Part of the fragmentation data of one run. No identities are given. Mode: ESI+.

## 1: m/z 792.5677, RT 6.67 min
Abundant [50-100%]: [605.5499]
Less abundant [15-50%]: [184.0747,606.5531]
Low abundance [0-15%]: [265.2535,339.2910,341.3047,352.2875,604.5345,607.5532]

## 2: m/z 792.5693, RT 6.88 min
Abundant [50-100%]: [605.5504]
Less abundant [15-50%]: [184.0736,606.5563]
Low abundance [0-15%]: [185.0759,247.2393,265.2507,339.2878,341.3052,352.2816,607.5585,608.5575]

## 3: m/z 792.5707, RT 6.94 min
Abundant [50-100%]: [605.5500]
Less abundant [15-50%]: [184.0726,606.5523]
Low abundance [0-15%]: [146.9812,265.2516,267.2705,339.2907,341.3047,352.2846,354.3018,607.5635]

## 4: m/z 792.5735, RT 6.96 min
Abundant [50-100%]: [605.5499]
Less abundant [15-50%]: [184.0726,606.5540]
Low abundance [0-15%]: [185.0756,265.2545,339.2896,340.2920,341.3074,352.2841,607.5592]

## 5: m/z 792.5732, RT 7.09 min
Abundant [50-100%]: [605.5504]
Less abundant [15-50%]: [184.0734,606.5521]
Low abundance [0-15%]: [123.1150,185.0777,265.2535,267.2689,339.2926,341.3076,352.2836,353.2859,607.5541,733.5244]

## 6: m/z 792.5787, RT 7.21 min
Abundant [50-100%]: [605.5494]
Less abundant [15-50%]: [184.0725,606.5540]
Low abundance [0-15%]: [123.1177,146.9825,185.0760,265.2498,339.2862,341.3040,352.2816,607.5566,608.5702,792.5801]

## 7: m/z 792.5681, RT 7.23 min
Abundant [50-100%]: [605.5520]
Less abundant [15-50%]: [184.0730,606.5547]
Low abundance [0-15%]: [146.9792,185.0797,186.0767,339.2915,341.3007,352.2827,607.5547,733.5240]

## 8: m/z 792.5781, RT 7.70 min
Abundant [50-100%]: [184.0730,605.5504]
Less abundant [15-50%]: [606.5537]
Low abundance [0-15%]: [146.9810,185.0783,186.0784,265.2502,267.2676,339.2883,341.3035,352.2805,604.5358,607.5564,613.5116,733.5106,734.5152,789.6125,792.5869]

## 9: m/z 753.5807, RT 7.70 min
Abundant [50-100%]: [184.0728]
Less abundant [15-50%]: [695.5068]
Low abundance [0-15%]: [146.9780,164.0053,185.0763,549.5281,570.5272,694.5176,696.5025,709.5117,753.5898]

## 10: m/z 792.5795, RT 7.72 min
Abundant [50-100%]: [184.0724,605.5497]
Less abundant [15-50%]: [606.5537]
Low abundance [0-15%]: [86.0955,109.1008,125.0004,146.9833,185.0759,267.2687,339.2925,341.3069,352.2834,591.5321,604.5330,607.5607,733.5119,734.5206,792.5873]

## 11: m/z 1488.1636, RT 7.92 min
Abundant [50-100%]: [184.0725]
Less abundant [15-50%]: [744.5911,745.5963]
Low abundance [0-15%]: [185.0778,723.4900,746.5989,760.5804,766.5726,767.5809,783.5744,808.5886,1488.1733]

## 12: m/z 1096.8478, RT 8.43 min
Abundant [50-100%]: [766.5721,767.5760]
Less abundant [15-50%]: [707.4990,708.5039,768.5774]
Low abundance [0-15%]: [146.9815,184.0741,709.5131]

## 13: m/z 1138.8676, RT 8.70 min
Abundant [50-100%]: [184.0738,766.5742]
Less abundant [15-50%]: [707.5041,767.5748]
Low abundance [0-15%]: [146.9800,708.5018,709.5283,723.4834,744.5939,745.5997,760.5840,768.5762,770.5733,782.5657,783.5696,796.5792,808.5771]

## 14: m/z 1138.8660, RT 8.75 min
Abundant [50-100%]: [766.5706,767.5767]
Less abundant [15-50%]: [184.0741,707.5006,708.5079]
Low abundance [0-15%]: [146.9837,185.0717,709.5085,723.4982,724.4999,744.5841,745.5897,760.5873,768.5798,782.5745,783.5733,796.5836,808.5850]

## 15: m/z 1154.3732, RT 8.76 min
Abundant [50-100%]: [184.0728,766.5742]
Less abundant [15-50%]: [707.4953,708.5070,767.5773,782.5614,783.5620,796.5847]
Low abundance [0-15%]: [146.9832,744.5944,749.5140,760.5864,768.5715,792.5933,793.5872,797.5869,808.5851,809.6033]

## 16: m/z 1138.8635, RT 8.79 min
Abundant [50-100%]: [184.0731,766.5716,767.5748]
Less abundant [15-50%]: [707.4987,708.4979,744.5856]
Low abundance [0-15%]: [146.9829,562.5205,709.4993,745.5939,768.5742,769.5814,780.5820,782.5697,783.5651,796.5831,808.5591]

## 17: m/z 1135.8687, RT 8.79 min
Abundant [50-100%]: [184.0727,707.4995,766.5734]
Less abundant [15-50%]: [146.9822,708.5062,744.5957,767.5744]
Low abundance [0-15%]: [86.0976,561.5306,709.5078,745.5906,760.5914,768.5764,770.5876,782.5715,808.5898]

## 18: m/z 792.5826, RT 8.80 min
Abundant [50-100%]: [184.0731,605.5493]
Less abundant [15-50%]: [146.9817,606.5533]
Low abundance [0-15%]: [86.0969,125.0006,185.0751,186.0768,265.2507,341.3093,352.2837,591.5352,607.5560,613.5174,733.5131,737.5112,792.5863]

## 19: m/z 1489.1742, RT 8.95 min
Abundant [50-100%]: [184.0731,744.5903]
Less abundant [15-50%]: [745.5929]
Low abundance [0-15%]: [185.0766,746.5964,766.5720,1489.1779]

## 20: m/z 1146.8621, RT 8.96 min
Abundant [50-100%]: [184.0723,766.5714,767.5782]
Less abundant [15-50%]: [146.9821,707.5019,744.5925,782.5651,783.5732]
Low abundance [0-15%]: [185.0787,561.5460,599.5013,708.5073,723.5107,745.5997,768.5746,796.5759,808.5839,809.5792]

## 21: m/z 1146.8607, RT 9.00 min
Abundant [50-100%]: [184.0727,766.5690]
Less abundant [15-50%]: [146.9820,707.4973,708.4987,744.5875,767.5779,768.5743,782.5688,796.5826]
Low abundance [0-15%]: [185.0806,723.4904,745.6046,783.5671,792.5981,797.5872,808.5757,809.5541]

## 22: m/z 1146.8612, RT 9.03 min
Abundant [50-100%]: [184.0729,766.5717,767.5825]
Less abundant [15-50%]: [146.9809,707.4960,744.5864,745.5930,782.5700,783.5717]
Low abundance [0-15%]: [185.0746,708.5066,723.4829,768.5979,780.5791,792.5825,796.5862,797.5920,808.5758]

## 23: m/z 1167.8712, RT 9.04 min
Abundant [50-100%]: [766.5688]
Less abundant [15-50%]: [146.9828,184.0729,707.4968,767.5760,796.5843]
Low abundance [0-15%]: [708.5084,760.5865,764.5948,768.5768,782.5626,783.5671,796.5371,797.5828,798.6011,808.5887,809.6033,823.6566]

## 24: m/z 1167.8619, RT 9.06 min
Abundant [50-100%]: [766.5737]
Less abundant [15-50%]: [146.9809,184.0730,707.4965,767.5736,782.5665,796.5864,808.5805]
Low abundance [0-15%]: [708.5118,744.5808,745.5845,749.5104,764.5861,768.5726,797.5806,809.5815,823.6796,824.6570]

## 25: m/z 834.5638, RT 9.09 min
Abundant [50-100%]: [184.0719,707.4998,766.5712,767.5734]
Less abundant [15-50%]: [146.9813,708.5036,768.5751]
Low abundance [0-15%]: [164.9900,279.2644,561.5239,583.5054,584.5022,651.5303,653.5493,709.5106,775.5273,777.5425,778.5425]

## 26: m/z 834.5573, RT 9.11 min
Abundant [50-100%]: [707.4968,766.5728,767.5778]
Less abundant [15-50%]: [146.9815,184.0724,708.5002,768.5703]
Low abundance [0-15%]: [279.2691,561.5252,583.5063,651.5444,652.5381,653.5477,709.5043,747.4859,775.5211,776.5236,777.5500]

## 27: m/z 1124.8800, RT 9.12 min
Abundant [50-100%]: [766.5739]
Less abundant [15-50%]: [184.0730,707.4962,744.5941,767.5778,768.5845]
Low abundance [0-15%]: [86.0962,146.9811,279.2637,561.5320,708.5094,709.5037,745.5847,766.4543,782.5542,784.5707,796.5698]

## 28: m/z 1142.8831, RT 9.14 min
Abundant [50-100%]: [766.5726,767.5765]
Less abundant [15-50%]: [146.9821,184.0740,707.4973,708.5025,744.5919,768.5788]
Low abundance [0-15%]: [86.0981,185.0757,709.5062,723.4930,745.5894,782.5707,783.5649,796.5844,798.5854,808.5779]

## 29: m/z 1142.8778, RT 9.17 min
Abundant [50-100%]: [184.0737,766.5721,767.5774]
Less abundant [15-50%]: [146.9832,707.4981,708.5037,744.5877,768.5809]
Low abundance [0-15%]: [86.0969,561.5244,583.5084,709.5052,723.4921,782.5716,796.5911,797.5793,798.5887,808.5936]

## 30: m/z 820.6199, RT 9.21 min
Abundant [50-100%]: [184.0728]
Low abundance [0-15%]: [86.0973,124.9988,146.9819,185.0750,640.5950,758.5222,759.5283,764.5958,765.6014,818.6055,820.6111]

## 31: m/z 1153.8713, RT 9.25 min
Abundant [50-100%]: [184.0728,766.5741,767.5768]
Less abundant [15-50%]: [146.9820,707.4996,792.5844,796.5814,798.5930,808.5808]
Low abundance [0-15%]: [708.5046,737.5136,744.5898,745.5928,749.5112,768.5775,782.5695,797.5887,809.5822]

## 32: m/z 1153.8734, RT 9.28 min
Abundant [50-100%]: [184.0727,766.5709]
Less abundant [15-50%]: [707.4995,767.5799,796.5785]
Low abundance [0-15%]: [146.9825,708.4940,737.5204,744.5871,745.5991,768.5801,782.5748,792.5883,793.5942,797.5865,798.5974,799.5967,808.5833]

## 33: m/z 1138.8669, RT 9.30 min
Abundant [50-100%]: [766.5732]
Less abundant [15-50%]: [184.0727,707.4993,767.5710]
Low abundance [0-15%]: [86.0981,146.9829,279.2671,561.5197,708.4977,709.5178,723.4925,744.5893,745.5867,768.5783,782.5746,783.5613,796.5892,798.5951]

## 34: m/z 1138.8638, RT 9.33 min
Abundant [50-100%]: [766.5731,767.5751]
Less abundant [15-50%]: [146.9814,184.0724,707.4995,708.5037]
Low abundance [0-15%]: [279.2717,562.5283,709.5135,744.5919,745.5930,768.5789,769.5801,782.5689,793.5842,796.5842,797.5911,808.5830]

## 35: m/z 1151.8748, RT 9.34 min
Abundant [50-100%]: [184.0734,766.5726,767.5759]
Less abundant [15-50%]: [146.9802,707.4978,768.5775,796.5781]
Low abundance [0-15%]: [708.4981,739.5158,744.5903,745.5898,782.5602,783.5786,792.5798,797.5901,798.6060,799.6062,808.5786]

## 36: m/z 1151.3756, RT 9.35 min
Abundant [50-100%]: [184.0736,766.5710,767.5793]
Less abundant [15-50%]: [146.9815,707.4994,792.5892,796.5844,797.5868]
Low abundance [0-15%]: [86.0974,353.3089,708.5033,737.5067,744.5914,768.5799,782.5696,783.5717,798.5893,808.5865]

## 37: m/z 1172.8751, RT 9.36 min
Abundant [50-100%]: [766.5721]
Less abundant [15-50%]: [146.9815,184.0739,707.5009,767.5763,768.5804,796.5848,797.5969]
Low abundance [0-15%]: [583.5021,708.5070,739.5320,744.5828,782.5572,783.5535,798.5947,799.6071,808.5773,809.5847]

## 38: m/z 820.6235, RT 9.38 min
Abundant [50-100%]: [184.0732]
Low abundance [0-15%]: [86.0969,146.9812,185.0772,640.5968,759.5267,760.5351,764.5903,765.5904,766.5781,817.5903,818.6003,820.6183]

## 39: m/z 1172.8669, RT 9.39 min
Abundant [50-100%]: [184.0737,766.5741,767.5746]
Less abundant [15-50%]: [146.9830,707.4965,708.4981,796.5814,797.5870,798.5956,808.5862,809.5901]
Low abundance [0-15%]: [353.2987,739.5269,744.5931,768.5875,782.5691,792.5905,799.5865]

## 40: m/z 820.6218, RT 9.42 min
Abundant [50-100%]: [184.0728]
Low abundance [0-15%]: [146.9812,185.0743,640.6020,641.5978,707.4976,758.5168,759.5287,760.5378,764.5905,765.5981,766.5773,817.5980,818.6010,820.6186]

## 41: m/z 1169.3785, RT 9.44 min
Abundant [50-100%]: [766.5712]
Less abundant [15-50%]: [184.0724,707.5002,767.5750,796.5814,797.5839,808.5798]
Low abundance [0-15%]: [146.9819,708.5045,739.5215,764.5888,768.5670,782.5615,792.5817,798.5935,799.6024,809.5879,823.6557]

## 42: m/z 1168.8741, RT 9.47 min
Abundant [50-100%]: [766.5731]
Less abundant [15-50%]: [146.9825,184.0729,707.5020,767.5742,768.5802,792.5822,796.5784,798.6036]
Low abundance [0-15%]: [708.5040,739.5144,765.5933,782.5706,797.5926,808.5829,823.6688,824.6693,834.5887]

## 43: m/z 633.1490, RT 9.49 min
Abundant [50-100%]: [633.1505]

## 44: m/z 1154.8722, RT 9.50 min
Abundant [50-100%]: [766.5713,767.5759]
Less abundant [15-50%]: [184.0731,707.4966,796.5840,798.6000]
Low abundance [0-15%]: [146.9813,279.2708,708.5047,733.5179,737.5119,744.5844,768.5820,792.5906,793.5959,797.5871,799.6039,808.5797]

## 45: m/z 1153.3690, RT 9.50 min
Abundant [50-100%]: [766.5721]
Less abundant [15-50%]: [146.9803,184.0724,707.5005,708.5038,767.5772,768.5768,792.5900,796.5844,798.6017]
Low abundance [0-15%]: [86.0976,739.5277,744.5901,745.5913,793.5974,797.5858,799.6076,808.5855]

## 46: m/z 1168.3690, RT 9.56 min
Abundant [50-100%]: [766.5728]
Less abundant [15-50%]: [146.9810,184.0740,707.4984,767.5733,796.5850,798.5963]
Low abundance [0-15%]: [708.5073,764.5828,768.5726,782.5803,792.5841,793.5870,797.5890,799.6012,808.5828,809.5808,823.6652]

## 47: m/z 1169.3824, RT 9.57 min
Abundant [50-100%]: [766.5726]
Less abundant [15-50%]: [184.0737,707.4979,767.5760,792.5853,796.5815,797.5859,798.5995]
Low abundance [0-15%]: [146.9817,708.5034,739.5167,744.5939,768.5836,793.5881,799.6000,808.5760,823.6673,834.5980]

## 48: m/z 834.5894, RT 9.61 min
Abundant [50-100%]: [146.9816,707.4990,766.5739,767.5779,834.5983]
Less abundant [15-50%]: [184.0745,629.5496,651.5318,652.5364,708.5004,775.5262,776.5273]
Low abundance [0-15%]: [279.2672,561.5228,653.5424,709.5076,747.4916,768.5842]

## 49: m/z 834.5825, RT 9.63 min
Abundant [50-100%]: [146.9813,766.5728,767.5778]
Less abundant [15-50%]: [184.0741,651.5362,652.5399,707.4991,708.5031,775.5248,776.5283]
Low abundance [0-15%]: [86.0981,279.2663,561.5285,629.5527,653.5475,709.5067,768.5753,777.5346]

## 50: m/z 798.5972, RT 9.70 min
Abundant [50-100%]: [146.9812,184.0732]
Less abundant [15-50%]: [353.3050,613.5154,615.5316,737.5089,739.5250,796.5833,798.5975]
Low abundance [0-15%]: [86.0976,185.0771,354.3093,591.5344,592.5333,614.5211,616.5317,738.5127,740.5284]

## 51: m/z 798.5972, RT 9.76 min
Abundant [50-100%]: [146.9814,184.0730,796.5834]
Less abundant [15-50%]: [353.3046,591.5338,613.5151,615.5309,737.5106,739.5236,740.5283,798.5961]
Low abundance [0-15%]: [86.0974,185.0770,354.3085,592.5371,614.5193,616.5344,738.5131]

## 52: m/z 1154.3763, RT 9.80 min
Abundant [50-100%]: [766.5712,767.5756]
Less abundant [15-50%]: [146.9824,184.0747,707.4980,768.5802,792.5930,796.5836,798.6072]
Low abundance [0-15%]: [279.2700,708.5051,733.5077,737.5098,739.5248,745.5976,793.5938,797.5835,799.6055]

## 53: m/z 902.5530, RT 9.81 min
Abundant [50-100%]: [766.5753]
Less abundant [15-50%]: [146.9806,184.0753,707.4969,708.5007,767.5740]
Low abundance [0-15%]: [86.0968,279.2627,283.0197,561.5285,651.5211,709.5112,768.5876,775.5311,834.5967,835.5997]

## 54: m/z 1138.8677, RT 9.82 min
Abundant [50-100%]: [766.5712]
Less abundant [15-50%]: [184.0730,707.4942,767.5790]
Low abundance [0-15%]: [146.9798,561.5189,708.5042,709.5162,744.5908,745.5966,768.5859,792.5870,793.5978,796.5764,797.5888,798.5955]

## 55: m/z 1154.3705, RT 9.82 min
Abundant [50-100%]: [766.5695]
Less abundant [15-50%]: [146.9828,184.0730,707.5018,767.5770,796.5849,798.5940]
Low abundance [0-15%]: [708.5068,709.5107,733.5168,737.4864,739.5205,744.6013,768.5778,792.5892,793.5886,797.5862,799.5942]

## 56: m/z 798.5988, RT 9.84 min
Abundant [50-100%]: [146.9815,184.0729]
Less abundant [15-50%]: [353.3053,591.5334,613.5171,615.5311,737.5104,739.5227,740.5286,796.5854,798.5977]
Low abundance [0-15%]: [86.0979,185.0759,354.3101,592.5378,614.5206,616.5351,738.5142]

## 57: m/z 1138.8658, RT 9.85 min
Abundant [50-100%]: [766.5702]
Less abundant [15-50%]: [184.0740,707.4973,708.5063,744.5861,767.5773,768.5803]
Low abundance [0-15%]: [146.9815,185.0775,583.5271,613.5292,737.5075,796.5772,797.5865,798.6018]

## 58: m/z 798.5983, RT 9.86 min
Abundant [50-100%]: [146.9817,184.0733]
Less abundant [15-50%]: [353.3053,591.5344,613.5159,615.5312,737.5098,739.5252,740.5269,796.5838,798.5975]
Low abundance [0-15%]: [86.0978,164.9927,354.3069,592.5350,614.5207,616.5364,738.5124]

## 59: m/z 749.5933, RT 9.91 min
Abundant [50-100%]: [184.0729]
Less abundant [15-50%]: [185.0762]
Low abundance [0-15%]: [124.9996,186.0777,746.5955]

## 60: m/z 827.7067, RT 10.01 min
Abundant [50-100%]: [827.7094]
Less abundant [15-50%]: [184.0724,353.3082,640.5942,707.4977,765.5432,765.6048,766.5701,767.5785,824.6166,825.6176]
Low abundance [0-15%]: [146.9808,354.3087,545.4622,641.5487,641.6008,708.5043,764.6010]

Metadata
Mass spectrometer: maXis
Method: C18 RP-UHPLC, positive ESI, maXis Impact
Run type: blank
Data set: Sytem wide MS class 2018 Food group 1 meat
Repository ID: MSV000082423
